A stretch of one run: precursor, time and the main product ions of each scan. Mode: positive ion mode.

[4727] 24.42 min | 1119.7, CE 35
(1100.8 : 100) | (1073.3 : 67) | (649.3 : 49) | (457.3 : 45) | (744.0 : 33) | (1075.8 : 17)

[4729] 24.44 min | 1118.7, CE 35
(816.4 : 100) | (705.0 : 62)

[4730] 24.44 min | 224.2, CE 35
(207.3 : 100) | (182.9 : 55) | (208.2 : 35) | (206.4 : 19) | (197.0 : 14) | (188.9 : 13) |
(224.0 : 11) | (178.1 : 10) | (196.0 : 9) | (188.0 : 8)

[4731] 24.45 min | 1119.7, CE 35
(1087.4 : 100) | (964.4 : 32) | (839.2 : 32) | (986.2 : 30) | (543.8 : 19) | (869.1 : 13)

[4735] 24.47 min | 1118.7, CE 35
(956.8 : 100) | (654.6 : 88)

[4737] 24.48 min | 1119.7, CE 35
(1055.3 : 100) | (839.2 : 27) | (938.4 : 26) | (712.6 : 18) | (1043.1 : 17) | (1059.2 : 13) |
(1083.5 : 11) | (1075.9 : 9)

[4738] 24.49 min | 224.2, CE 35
(207.2 : 100) | (182.9 : 91) | (208.1 : 49) | (189.0 : 40) | (197.1 : 34) | (161.1 : 33) |
(196.5 : 17) | (153.2 : 11) | (190.2 : 11) | (159.0 : 10)

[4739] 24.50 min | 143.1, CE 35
(125.1 : 100) | (102.0 : 53) | (122.5 : 23) | (97.1 : 9) | (134.1 : 7) | (107.1 : 6) |
(98.8 : 5) | (71.0 : 5) | (120.1 : 4) | (69.1 : 4)

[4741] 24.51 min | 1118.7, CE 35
(830.6 : 100) | (1086.6 : 62) | (1059.8 : 52) | (1076.6 : 51) | (662.3 : 36)

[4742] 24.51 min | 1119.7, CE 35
(794.6 : 100) | (813.1 : 88) | (996.6 : 52) | (1101.3 : 42) | (907.0 : 36) | (1040.0 : 34) |
(787.9 : 28) | (427.5 : 26)

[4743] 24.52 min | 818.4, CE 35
(786.6 : 100) | (736.5 : 79) | (777.8 : 45) | (680.4 : 24) | (679.8 : 23) | (722.6 : 18) |
(778.5 : 12) | (801.5 : 10) | (744.1 : 10) | (744.8 : 10)

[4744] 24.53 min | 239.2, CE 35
(133.2 : 100) | (220.9 : 64) | (222.1 : 45) | (203.1 : 43) | (195.3 : 35) | (211.1 : 35) |
(202.1 : 35) | (151.1 : 32) | (183.1 : 30) | (143.3 : 26)

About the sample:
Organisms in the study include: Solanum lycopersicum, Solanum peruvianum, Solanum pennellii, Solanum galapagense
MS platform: LTQ-FT (Thermo Fisher Scientific)
Sample: tissue: fruit; organism: Solanum lycopersicum; cultivar: Furikoma
Study: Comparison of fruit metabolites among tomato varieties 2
